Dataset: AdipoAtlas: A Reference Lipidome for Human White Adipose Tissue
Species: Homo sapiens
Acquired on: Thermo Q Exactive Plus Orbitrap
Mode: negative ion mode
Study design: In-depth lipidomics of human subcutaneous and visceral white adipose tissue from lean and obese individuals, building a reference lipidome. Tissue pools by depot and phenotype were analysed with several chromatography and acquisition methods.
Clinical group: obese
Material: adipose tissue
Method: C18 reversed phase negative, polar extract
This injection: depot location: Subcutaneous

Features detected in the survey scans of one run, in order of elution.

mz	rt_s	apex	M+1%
452.862	1307	3.9e4	-
1134.816	1311	3.9e4	-
216.937	1312	4.9e4	-
1075.790	1314	9.2e4	61
216.937	1314	5.1e4	-
368.889	1316	1.5e5	-
230.766	1316	3.9e4	-
984.771	1320	1.4e5	54
686.602	1320	9.9e4	-
873.707	1320	6.2e4	-
684.607	1322	3.7e5	46
583.884	1322	4.5e4	-
256.955	1322	7.5e4	-
808.613	1322	4.2e4	70
172.958	1323	7.8e4	-
594.854	1323	6.4e4	-
694.635	1323	1.2e6	46
711.626	1323	1.7e5	48
687.607	1323	5.3e4	-
560.886	1323	5.2e4	-
762.623	1323	4.4e4	-
356.924	1324	4.4e4	-
226.963	1324	5.7e4	-
576.864	1325	7.9e4	-
244.888	1325	3.9e4	-
181.976	1326	3.9e4	-
574.848	1327	4.3e4	-
974.743	1328	4.1e4	-
438.874	1328	4.6e4	-
302.899	1329	3.8e4	-
514.893	1330	5.3e5	-
390.892	1330	1.1e5	-
462.880	1330	4.4e4	-
436.877	1332	1.2e5	-
370.887	1332	5.5e4	-
666.842	1332	4.4e4	-
191.946	1333	5.3e4	-
492.899	1333	5.0e4	-
181.976	1334	4.0e4	-
530.867	1335	5.8e4	-
447.909	1335	5.4e4	-
712.838	1336	3.8e4	-
216.937	1337	5.6e4	-
598.855	1337	5.7e4	-
642.836	1339	3.8e4	-
650.868	1340	2.4e5	-
998.787	1340	1.9e5	57
718.855	1340	1.4e5	-
458.879	1340	9.9e4	-
988.756	1340	4.8e4	-
1089.805	1340	4.0e4	70
854.830	1343	6.0e4	-
700.618	1344	2.4e5	-
711.661	1344	6.2e4	-
823.631	1344	5.1e4	38
698.622	1344	7.6e5	-
726.645	1344	1.5e5	-
734.647	1344	6.8e4	-
662.643	1345	4.0e4	53
701.622	1345	1.2e5	-
822.628	1345	8.0e4	-
640.839	1345	7.8e4	-
699.626	1347	3.7e5	-
710.658	1347	3.7e5	-
725.641	1347	3.3e5	-
776.638	1347	7.7e4	47
735.651	1347	4.1e4	-
312.875	1347	4.2e4	-
727.648	1347	3.9e4	-
160.935	1349	5.3e4	-
394.892	1349	4.8e4	-
786.843	1349	9.2e4	-
526.866	1350	8.8e4	-
708.826	1350	5.9e4	-
702.878	1350	5.5e4	-
582.881	1350	4.1e5	-
216.937	1357	7.7e4	-
112.988	1357	5.9e4	-
296.890	1359	1.2e5	-
506.861	1359	4.4e4	-
134.865	1360	1.3e6	-
572.852	1360	1.1e5	-
504.864	1361	1.3e5	-
502.850	1361	6.6e4	-
1012.803	1363	8.2e4	67
323.909	1363	4.7e4	-
420.900	1363	4.4e4	-
589.901	1364	1.1e5	-
100.933	1365	3.9e5	-
515.897	1365	5.5e4	-
776.814	1365	4.2e4	-
498.916	1368	1.4e5	-
101.934	1368	6.0e4	-
159.975	1369	1.0e5	-
594.843	1369	6.1e4	-
443.897	1369	4.0e4	-
634.890	1370	8.8e4	-
636.828	1370	5.9e4	-
354.909	1370	5.0e4	-
578.869	1371	3.4e5	-
